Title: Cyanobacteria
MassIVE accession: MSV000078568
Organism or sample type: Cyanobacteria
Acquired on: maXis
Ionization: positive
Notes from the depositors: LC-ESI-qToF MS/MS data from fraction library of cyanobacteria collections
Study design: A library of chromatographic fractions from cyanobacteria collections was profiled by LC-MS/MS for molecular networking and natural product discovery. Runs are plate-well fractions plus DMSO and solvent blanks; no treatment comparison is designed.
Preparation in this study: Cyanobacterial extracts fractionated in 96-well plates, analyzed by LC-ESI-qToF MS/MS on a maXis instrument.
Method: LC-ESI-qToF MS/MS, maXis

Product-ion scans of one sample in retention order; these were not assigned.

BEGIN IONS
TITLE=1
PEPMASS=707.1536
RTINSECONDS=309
705.1565 999
703.1584 942
704.1620 647
609.1408 619
667.1837 394
565.1516 278
611.1325 265
610.1483 245
665.1812 226
566.1489 201
666.1879 176
668.1804 160
608.1466 148
563.1565 143
564.1506 137
707.1525 130
567.1428 119
507.1766 115
359.0782 110
489.1577 110
381.0857 108
703.2852 108
END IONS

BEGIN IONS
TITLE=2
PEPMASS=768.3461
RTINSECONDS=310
768.3448 999
750.3375 353
724.3135 201
565.1541 185
314.1360 146
665.1840 144
703.1412 129
701.1694 127
751.3379 125
752.3392 125
253.1406 117
411.1953 113
156.0646 109
208.0993 105
301.1696 105
492.9132 100
718.6548 96
327.1884 94
668.2080 94
154.0869 92
323.9994 92
362.1503 90
END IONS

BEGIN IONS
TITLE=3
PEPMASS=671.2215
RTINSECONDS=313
669.2233 999
671.2231 772
589.3019 421
609.2219 395
607.2247 345
545.3090 334
627.2347 315
590.3002 186
608.2298 178
610.2260 176
625.2352 142
546.3188 138
213.0741 116
607.2851 113
415.2097 88
547.3173 81
183.0759 79
575.3827 75
216.1051 73
125.0658 72
145.0671 70
628.2499 70
END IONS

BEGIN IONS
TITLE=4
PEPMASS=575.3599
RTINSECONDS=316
291.1928 999
292.1965 257
575.3589 106
307.1542 75
309.2005 71
325.1658 65
343.1811 64
491.3056 34
261.8237 29
293.1966 28
293.7687 28
493.3283 28
530.0506 27
223.1094 26
294.9365 25
334.1296 25
60.0007 24
485.1096 24
311.1498 23
367.1936 23
341.1365 23
506.1552 23
END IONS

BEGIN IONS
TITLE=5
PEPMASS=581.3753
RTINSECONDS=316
313.1756 999
292.1951 436
291.1927 402
314.1778 139
561.3673 113
293.1969 103
315.1810 78
328.1574 67
289.9334 53
177.1214 51
343.1760 47
309.2187 46
519.3508 46
295.0288 44
219.1052 43
267.1384 43
122.8850 42
215.0264 42
310.2026 42
327.1774 42
224.0974 41
311.1323 41
END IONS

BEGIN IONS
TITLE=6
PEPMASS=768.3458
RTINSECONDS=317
768.3461 999
750.3345 259
314.1360 135
751.3347 112
724.3176 76
380.1460 75
156.0643 56
411.1891 55
725.3239 50
296.1259 49
323.1756 39
268.1295 36
363.1365 34
752.3408 33
362.1340 27
182.0555 27
297.1290 27
176.0716 25
138.0511 22
315.1418 22
412.1912 21
405.1786 21
END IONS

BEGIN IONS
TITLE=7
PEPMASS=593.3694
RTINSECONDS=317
309.2039 999
325.1683 299
343.1764 274
235.1294 237
310.2088 156
307.1620 146
341.1396 102
326.1692 99
507.2988 92
291.1900 86
344.1808 85
575.3577 76
577.3676 69
227.0630 63
235.2143 55
149.0979 52
236.1324 52
253.1027 52
504.9787 51
247.0441 50
153.0584 49
257.1080 49
END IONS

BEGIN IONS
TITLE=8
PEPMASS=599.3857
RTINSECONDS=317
313.1752 999
314.1775 243
309.2027 185
310.2066 160
235.1330 78
310.2625 75
329.1571 74
394.1664 61
489.1205 61
241.1764 60
257.1367 59
311.2148 59
314.2119 55
382.8958 54
516.7012 53
331.1907 52
121.0597 48
502.3076 48
245.1127 47
259.0584 47
483.1219 47
310.1083 46
END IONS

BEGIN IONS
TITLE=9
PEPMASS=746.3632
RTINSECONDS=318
473.2293 999
474.2300 318
161.0593 172
746.3696 154
389.2118 112
176.0703 103
274.1451 98
358.1710 96
236.0957 85
237.0987 72
475.2357 61
208.0971 52
210.1115 48
341.1622 42
323.1478 40
340.1574 39
298.1417 32
460.2749 32
131.0547 31
162.0675 31
98.0581 30
252.1256 30
END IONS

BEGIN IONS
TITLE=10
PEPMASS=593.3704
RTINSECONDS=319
309.2039 999
235.1281 191
310.2057 166
325.1721 129
343.1779 82
291.1938 73
121.0622 59
507.2982 52
307.1587 44
236.1367 40
326.1763 38
194.1348 33
257.1025 32
341.1460 27
289.1483 25
346.1660 25
324.1810 24
508.3067 24
590.2681 24
235.1689 23
309.2736 23
91.9882 23
END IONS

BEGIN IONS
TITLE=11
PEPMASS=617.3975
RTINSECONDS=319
331.1859 999
245.1100 223
332.1966 209
313.1784 148
599.3450 131
372.2133 120
231.0987 112
582.3262 95
216.1073 91
311.1470 89
193.1194 86
203.0658 86
341.0747 86
366.2720 84
314.1171 82
329.1503 82
266.0568 80
458.2404 80
331.8097 78
347.2222 78
240.8801 76
103.9949 74
END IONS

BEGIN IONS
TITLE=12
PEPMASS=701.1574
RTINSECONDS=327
701.1542 999
665.1808 502
699.2288 431
607.1389 386
609.1429 227
563.1486 157
699.1370 153
608.1380 151
698.2288 151
309.0188 131
406.0731 118
564.1541 114
359.0818 112
666.1841 112
667.1857 112
226.9557 106
290.0949 106
414.2272 104
469.2410 104
273.1778 98
183.0613 96
393.0642 96
END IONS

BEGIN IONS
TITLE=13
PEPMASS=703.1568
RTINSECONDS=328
701.1603 999
703.1663 558
665.1848 470
607.1451 270
563.1552 242
609.1414 206
608.1359 156
610.1381 144
667.1849 133
666.1996 126
229.1039 118
529.5930 114
608.1862 101
643.1104 101
274.1487 99
290.0916 92
565.1540 88
612.1290 88
313.1762 86
478.1173 86
316.0974 84
405.0758 84
END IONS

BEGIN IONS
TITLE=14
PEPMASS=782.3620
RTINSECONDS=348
782.3625 999
764.3499 110
314.1353 66
765.3539 51
411.1859 51
766.3567 49
738.3412 48
156.0621 38
419.1882 33
288.9245 28
367.1981 28
376.1531 26
734.0005 26
577.1927 25
394.1751 24
739.3417 24
158.0701 23
243.1492 23
297.1474 23
323.1765 22
354.1690 22
246.1064 22
END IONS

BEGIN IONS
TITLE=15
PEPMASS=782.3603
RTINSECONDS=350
782.3620 999
764.3502 168
765.3535 86
314.1339 67
138.0512 64
738.3416 57
296.1272 51
739.3312 47
156.0639 38
246.1064 31
419.1842 28
385.1776 27
491.2089 26
326.1740 22
429.2068 22
394.1561 21
201.0520 21
367.2012 21
457.2282 21
323.1761 20
411.1847 20
657.8251 18
END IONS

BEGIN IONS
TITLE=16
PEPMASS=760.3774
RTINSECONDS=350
487.2455 999
488.2470 548
161.0598 451
176.0696 249
224.1251 237
222.1153 139
760.3776 126
489.2495 122
390.2119 113
354.1645 106
150.0920 100
162.0586 94
226.9489 92
194.0773 91
274.1425 91
220.0993 89
250.1179 86
389.1997 75
252.1504 74
244.7937 73
263.1177 73
251.1054 66
END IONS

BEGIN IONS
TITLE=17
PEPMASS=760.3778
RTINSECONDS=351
487.2448 999
488.2466 304
389.2064 232
224.1298 168
161.0581 155
131.0521 112
222.1118 104
758.4781 100
489.2509 96
150.0888 92
157.0211 89
193.0860 89
757.4751 89
250.1068 87
372.1744 83
469.2372 83
354.2180 69
571.5887 68
306.0005 64
354.1775 64
760.3755 63
280.1437 61
END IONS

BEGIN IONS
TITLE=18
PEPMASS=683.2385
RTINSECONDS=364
683.2391 999
603.3143 403
621.2411 277
559.3242 266
623.2373 209
604.3145 119
560.3264 108
622.2440 97
415.2077 94
641.2478 73
197.0770 64
395.2029 62
639.2524 59
624.2384 50
353.2083 43
542.3227 42
229.1011 41
397.1962 40
548.2955 36
227.0912 35
605.3146 33
337.1862 28
END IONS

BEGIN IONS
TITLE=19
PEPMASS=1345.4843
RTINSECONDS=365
685.2411 999
683.2411 967
686.2416 478
684.2425 382
603.3163 264
559.3222 242
621.2374 184
623.2328 159
604.3130 116
687.2455 96
560.3315 91
622.2424 84
639.2371 83
415.2108 70
640.2588 69
624.2362 64
561.3295 61
683.3101 60
353.2112 49
625.2499 46
605.3188 42
345.0297 41
END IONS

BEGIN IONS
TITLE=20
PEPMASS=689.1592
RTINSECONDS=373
687.1635 999
686.2402 628
685.2383 527
686.1710 406
685.1655 380
651.1879 312
689.1686 301
687.2321 267
650.1848 256
649.2041 192
560.3141 177
403.1276 162
607.1857 132
623.2407 130
474.1635 126
605.2093 124
561.3702 105
547.2195 103
625.2578 100
415.2165 98
248.1119 96
315.0923 94
END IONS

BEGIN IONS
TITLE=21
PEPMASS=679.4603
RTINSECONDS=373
679.4547 999
559.3201 760
639.2519 666
621.2389 517
622.2299 346
603.3169 320
197.0757 299
172.0854 243
559.9612 243
211.0959 226
464.2708 226
415.2098 222
379.0768 218
131.0791 209
142.0717 209
165.0596 192
189.1103 192
378.1048 192
430.9193 188
677.3399 188
129.0612 179
541.3127 179
END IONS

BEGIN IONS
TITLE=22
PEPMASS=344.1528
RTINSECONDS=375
308.1738 999
309.1783 308
272.1984 196
310.1701 142
273.2026 97
311.1730 85
183.1153 69
99.0637 56
301.1696 56
105.0386 55
234.2385 52
266.1213 52
149.0833 51
103.9846 48
341.2212 48
272.2504 46
END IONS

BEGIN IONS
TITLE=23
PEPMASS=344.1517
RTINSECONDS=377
308.1761 999
310.1721 230
309.1783 179
272.1978 73
344.1522 54
311.1761 24
273.2053 24
250.7209 16
188.0772 14
237.2731 11
149.0979 10
303.1694 10
322.9328 10
341.2563 10
END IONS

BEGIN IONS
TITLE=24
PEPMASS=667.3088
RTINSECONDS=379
308.1760 999
344.1533 919
346.1493 665
310.1746 320
345.1541 210
272.1972 182
309.1782 140
347.1516 85
311.1776 85
273.2024 55
348.1473 52
348.2827 16
312.1774 13
343.2114 13
308.1140 11
349.2932 11
349.1466 11
47.9915 10
END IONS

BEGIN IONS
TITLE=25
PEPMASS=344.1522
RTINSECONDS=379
308.1772 999
310.1739 231
309.1789 151
272.1992 97
311.1757 33
344.1517 31
273.2021 13
END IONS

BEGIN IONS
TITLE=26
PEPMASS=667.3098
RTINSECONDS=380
344.1533 999
308.1761 875
346.1505 703
310.1733 302
272.1994 214
309.1784 208
345.1562 183
347.1528 114
348.1486 65
311.1762 56
273.2050 43
308.7324 11
END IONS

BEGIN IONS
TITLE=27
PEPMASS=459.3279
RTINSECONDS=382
459.3313 999
109.0642 100
81.9830 93
423.1826 93
244.9617 91
301.8708 89
347.1434 87
262.9422 85
399.7093 85
456.7917 85
447.2920 83
139.0020 81
359.6960 81
175.0666 79
422.1883 79
456.8555 79
136.0704 77
295.2269 77
457.1917 77
426.1891 75
360.8330 73
370.6607 73
END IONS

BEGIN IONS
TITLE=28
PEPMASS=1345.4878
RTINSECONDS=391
683.2421 999
685.2401 930
603.3149 321
684.2447 306
686.2426 284
559.3246 176
623.2379 166
621.2402 135
604.3179 97
641.2501 72
639.2502 64
622.2422 55
687.2444 54
560.3294 46
415.2093 45
624.2411 38
353.2096 30
640.2532 29
605.3205 22
561.3320 18
642.2523 16
625.2432 13
END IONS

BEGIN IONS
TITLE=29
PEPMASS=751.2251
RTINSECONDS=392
683.2423 999
685.2397 761
686.2491 416
621.2399 403
559.3176 397
684.2427 320
603.3187 247
623.2383 226
560.3234 208
639.2570 197
251.0879 188
245.0716 184
687.2524 147
641.2507 144
227.0839 138
353.2070 136
624.2320 136
463.2640 132
451.1272 125
263.0832 120
397.1914 118
221.1519 110
END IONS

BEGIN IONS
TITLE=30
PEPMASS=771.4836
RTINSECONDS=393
771.4869 999
684.2550 119
319.0746 106
685.2355 104
309.2433 103
453.7477 99
769.4396 94
149.1344 92
537.4404 88
199.0919 86
244.1218 85
151.0754 79
134.1044 74
269.0353 70
362.2528 70
643.2820 70
237.0280 68
512.2908 67
702.2157 67
730.1078 67
101.0546 65
272.0536 65
END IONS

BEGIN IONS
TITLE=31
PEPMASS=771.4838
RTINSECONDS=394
771.4844 999
769.4573 102
155.0716 87
333.0643 74
259.1478 73
375.0726 68
544.7496 68
165.1259 67
251.1588 65
539.7766 65
687.7908 65
419.0209 64
491.2217 64
619.3632 64
685.2285 64
740.2031 64
385.1887 62
500.0747 62
661.3412 62
547.3168 61
395.1623 59
497.1282 59
END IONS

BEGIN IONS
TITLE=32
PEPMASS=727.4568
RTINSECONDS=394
727.4591 999
462.3854 50
413.2112 45
546.6000 44
505.3448 43
399.2161 41
478.2253 39
499.1004 37
577.2495 37
419.1798 36
161.0668 36
231.1022 36
331.0660 36
638.0016 36
124.1147 35
305.1092 35
319.1060 35
381.1214 35
562.3936 34
369.0149 33
229.0855 32
360.8482 32
END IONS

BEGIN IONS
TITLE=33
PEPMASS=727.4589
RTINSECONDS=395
727.4589 999
226.9538 53
328.1137 45
263.0937 43
662.3391 43
287.1641 41
441.2257 40
330.9788 39
341.1728 39
322.1171 38
325.2251 36
720.4579 36
147.0849 36
254.1291 36
313.1044 36
394.8811 36
624.2463 36
451.0880 35
684.2350 35
319.2089 34
411.0976 34
114.8485 33
END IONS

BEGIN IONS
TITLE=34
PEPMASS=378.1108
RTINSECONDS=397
342.1363 999
344.1302 514
306.1591 480
301.1399 392
375.2865 160
215.1024 156
302.1409 153
308.1567 151
345.1337 129
341.2101 126
193.0859 124
355.2034 122
378.1097 110
235.0158 104
346.1395 104
270.1819 101
305.1616 101
191.0228 97
346.1136 97
155.0197 92
307.1668 92
343.1430 90
END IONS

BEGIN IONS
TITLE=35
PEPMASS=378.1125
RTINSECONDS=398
342.1357 999
344.1328 451
306.1590 342
343.1417 191
301.1476 167
308.1611 114
378.1144 95
307.1626 79
345.1315 62
375.2206 58
270.1831 56
375.2480 47
225.0014 44
261.1128 40
346.1287 37
340.3691 36
122.0592 35
182.1553 35
241.1765 34
314.2227 34
197.9730 34
299.6761 34
END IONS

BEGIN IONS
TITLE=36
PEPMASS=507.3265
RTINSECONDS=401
507.3265 999
421.2213 102
442.2931 98
282.8737 91
398.1990 91
426.1812 88
435.2434 79
300.9070 77
353.1919 77
221.1483 74
282.9039 72
394.1978 72
216.0872 68
442.7997 68
462.8481 68
218.0695 67
291.0053 67
321.1146 65
446.7621 65
371.2436 63
503.1061 61
505.3362 61
END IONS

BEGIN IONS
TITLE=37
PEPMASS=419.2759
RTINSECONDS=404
419.2763 999
395.1547 78
223.0084 74
263.2298 74
354.9746 72
353.1471 71
165.0570 68
289.1309 66
308.2254 66
137.0939 65
209.1169 63
351.2683 60
217.1593 58
288.9177 58
259.0359 57
275.2568 57
161.0947 54
226.9489 54
417.2956 54
END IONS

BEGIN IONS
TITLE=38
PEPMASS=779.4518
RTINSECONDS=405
779.4518 999
509.2691 557
293.1739 253
325.2392 195
483.0417 161
294.1812 146
700.6240 125
556.6465 116
346.2695 105
683.0141 101
511.2431 97
327.2391 95
485.0211 95
509.3690 92
347.2405 90
448.2194 88
525.2191 88
610.1661 88
675.4100 86
165.1646 84
473.2168 84
599.0718 84
END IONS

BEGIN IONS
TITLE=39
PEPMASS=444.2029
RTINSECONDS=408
408.2279 999
410.2204 414
409.2299 322
444.2046 317
195.0739 100
272.2077 100
227.9635 90
411.2092 90
430.7169 84
325.1732 82
289.7234 79
262.9199 74
364.2858 72
406.8680 71
409.2834 71
421.0281 71
275.1281 69
355.1472 69
264.0959 68
333.1857 68
380.1174 66
422.7287 66
END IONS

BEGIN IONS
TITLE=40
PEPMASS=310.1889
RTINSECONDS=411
274.2144 999
310.1908 206
275.2214 121
296.9358 70
275.3061 63
243.0993 59
308.1971 55
174.9586 52
307.9421 49
245.2265 48
248.9054 45
226.9517 43
131.0813 42
191.1794 42
101.9488 41
END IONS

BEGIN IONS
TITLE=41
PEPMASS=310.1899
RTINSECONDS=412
274.2130 999
310.1915 421
275.2182 233
289.1782 78
276.2205 76
107.9695 70
249.1789 68
261.0675 64
268.9306 63
81.0433 60
97.9456 60
252.1219 59
268.9599 50
304.1611 50
189.0446 48
190.8962 46
118.9501 43
140.0694 43
277.0925 43
269.9171 41
308.2253 41
END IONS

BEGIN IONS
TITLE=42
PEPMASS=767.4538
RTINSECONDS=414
767.4598 999
582.2936 250
553.2598 160
315.1024 157
693.3832 153
609.3235 128
586.2651 126
233.1947 115
484.0508 113
540.2533 113
226.9518 111
243.0907 107
358.2218 107
527.2877 107
184.0294 105
304.9981 105
567.7211 105
209.1571 103
312.2497 101
317.2211 101
406.2459 101
684.0121 101
END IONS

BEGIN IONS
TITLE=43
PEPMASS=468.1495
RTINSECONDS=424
468.1499 999
432.1754 392
434.1713 360
433.1696 152
396.1973 113
436.2170 110
154.0523 85
190.0887 81
238.0616 72
466.1664 70
152.0530 66
407.1894 64
287.2153 63
465.2847 63
397.1962 62
259.0616 60
283.1685 59
465.3266 59
410.2111 58
436.2906 56
273.1411 55
136.0171 54
END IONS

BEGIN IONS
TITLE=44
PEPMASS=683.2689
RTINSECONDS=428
683.2686 999
581.2356 284
596.2571 265
597.2668 177
533.2242 118
575.8158 114
251.0200 110
553.2742 110
560.3375 105
185.1352 101
665.3544 101
464.8366 97
504.2983 93
566.1947 90
572.9443 90
578.2302 90
504.8393 88
227.9572 86
320.1628 86
363.1581 86
579.8729 86
606.3166 86
END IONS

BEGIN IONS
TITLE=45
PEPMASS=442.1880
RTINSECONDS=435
406.2135 999
407.2146 250
408.2087 246
442.1888 183
409.2126 40
370.2381 19
END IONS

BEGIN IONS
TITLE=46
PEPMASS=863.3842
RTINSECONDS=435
442.1890 999
406.2123 959
444.1858 739
407.2162 356
408.2085 351
443.1925 205
445.1908 199
370.2349 132
409.2137 127
446.1882 121
371.2422 63
139.0371 47
408.1590 21
306.1324 19
333.6860 19
411.2182 19
405.9211 18
410.2054 17
447.1896 17
794.4561 17
309.1672 17
400.6652 16
END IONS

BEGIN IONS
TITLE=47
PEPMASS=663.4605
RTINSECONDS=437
663.4609 999
273.1749 101
332.1531 101
133.0827 92
564.7604 90
271.1706 87
180.0843 85
576.7998 81
598.8560 81
377.3346 79
226.9516 74
308.9207 74
639.8073 72
161.0970 70
661.5917 69
584.7763 67
153.1246 65
224.1181 65
285.2416 65
135.1178 63
309.6627 63
347.8704 63
END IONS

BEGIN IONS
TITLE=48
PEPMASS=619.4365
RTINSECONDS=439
619.4397 999
321.2411 393
322.2453 194
158.9666 77
330.1689 73
326.9402 70
410.2394 65
201.0681 62
226.9670 61
133.9799 59
487.8228 58
409.8646 56
617.3947 56
145.0982 55
273.1769 55
538.5111 55
336.1776 53
495.1606 53
127.1199 46
END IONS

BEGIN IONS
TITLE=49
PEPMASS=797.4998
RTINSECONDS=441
797.5048 999
583.3069 198
511.2910 194
723.4161 194
795.5410 129
437.2481 127
626.3502 123
630.2786 112
556.3077 110
590.7844 108
406.2620 106
413.2083 102
184.0702 98
508.1453 98
190.0228 96
442.1801 96
488.0599 96
751.1874 96
795.8141 96
498.0964 92
235.2108 90
383.1760 90
END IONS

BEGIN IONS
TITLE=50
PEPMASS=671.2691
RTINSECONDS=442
671.2698 999
567.2557 112
521.2191 91
653.2595 87
593.2316 80
585.2604 74
522.2253 67
493.2158 66
611.2481 66
669.2905 64
584.2631 62
505.1838 56
483.2018 54
539.2538 52
582.2718 51
596.2388 51
568.2638 50
625.2471 48
569.2654 46
440.2203 44
468.8790 44
540.2702 44
END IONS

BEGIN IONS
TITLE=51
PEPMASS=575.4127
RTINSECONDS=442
575.4115 999
193.1936 69
370.3083 63
376.8903 62
505.2822 57
487.7343 56
278.2133 53
464.1675 52
438.8630 51
456.3793 51
561.2284 49
159.0826 48
573.3923 48
373.8941 46
395.3839 46
477.1466 46
543.4219 46
558.6946 46
341.8388 44
493.1203 44
413.3769 43
158.9674 42
END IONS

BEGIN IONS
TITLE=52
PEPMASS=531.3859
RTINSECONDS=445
531.3864 999
370.0096 31
168.0750 31
470.7987 29
158.9596 29
334.1185 28
529.3956 27
173.0290 27
226.9517 26
251.0831 26
463.7516 26
486.2058 25
504.8751 25
235.1293 24
471.9914 24
415.6705 23
486.0040 23
330.9066 23
383.6979 23
483.0250 23
529.2948 21
END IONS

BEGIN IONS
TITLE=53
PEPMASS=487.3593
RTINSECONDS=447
487.3609 999
279.2138 107
305.1558 88
484.1374 84
144.0094 78
439.1806 76
417.8693 70
359.1418 68
448.1602 68
485.1436 51
END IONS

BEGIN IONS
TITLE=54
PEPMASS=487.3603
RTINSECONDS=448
487.3629 999
434.1905 78
170.0657 67
125.8841 66
152.1196 66
485.2556 61
418.4113 60
485.1328 60
133.0809 58
117.0737 56
205.1131 51
309.1493 50
426.1329 50
485.2863 50
168.9721 48
304.9260 47
305.1519 45
322.1863 45
411.2284 45
450.1582 36
END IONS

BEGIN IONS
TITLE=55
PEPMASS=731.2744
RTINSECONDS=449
376.3207 999
377.3224 405
731.2756 402
377.2202 105
500.2092 103
663.4619 97
378.3224 95
645.2639 95
687.2745 83
528.8614 82
627.2631 82
654.2747 82
375.2821 80
367.1184 78
652.7371 78
351.2580 77
600.2639 75
618.2905 74
644.2563 72
501.2520 71
648.2244 71
667.4277 69
END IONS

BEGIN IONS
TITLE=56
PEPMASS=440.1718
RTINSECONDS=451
438.2640 999
407.2119 929
406.2111 729
196.0957 500
300.2240 460
261.2255 440
305.1551 440
372.0576 440
437.2353 430
199.0640 400
437.1354 400
226.9492 370
371.1681 370
393.8784 360
438.2391 340
402.2635 330
404.1993 300
END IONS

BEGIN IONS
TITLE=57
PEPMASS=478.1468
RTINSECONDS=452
440.1727 999
442.1698 782
478.1478 282
441.1756 249
443.1725 233
476.1468 181
404.1944 128
405.1988 103
444.1712 101
406.1950 44
407.2031 33
441.7791 31
445.1783 29
398.1520 26
159.1231 26
177.0900 25
426.0709 25
463.3328 25
139.0305 23
304.1685 22
310.1611 22
443.0004 22
END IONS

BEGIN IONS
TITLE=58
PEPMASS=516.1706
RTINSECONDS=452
480.1968 999
516.1736 999
482.1902 513
481.1953 330
434.2104 244
390.2141 175
400.2303 159
483.1980 157
122.0609 101
355.2401 99
434.3643 94
354.2780 87
391.2219 85
398.7678 85
481.2692 85
354.2400 83
205.0844 80
166.0516 78
390.1781 78
472.0098 78
392.2079 76
471.1944 76
END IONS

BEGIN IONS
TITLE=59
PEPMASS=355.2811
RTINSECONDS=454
355.2808 999
288.9284 117
227.2733 113
338.3346 99
290.1001 97
353.2091 91
331.2951 84
290.9516 82
296.2786 73
296.3334 71
269.1825 69
289.8798 69
290.9245 69
314.8936 69
337.2153 65
313.2810 47
END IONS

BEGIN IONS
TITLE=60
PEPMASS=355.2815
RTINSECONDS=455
355.2844 999
229.0018 68
276.8446 57
238.9472 55
74.9539 54
256.1232 50
331.3100 43
END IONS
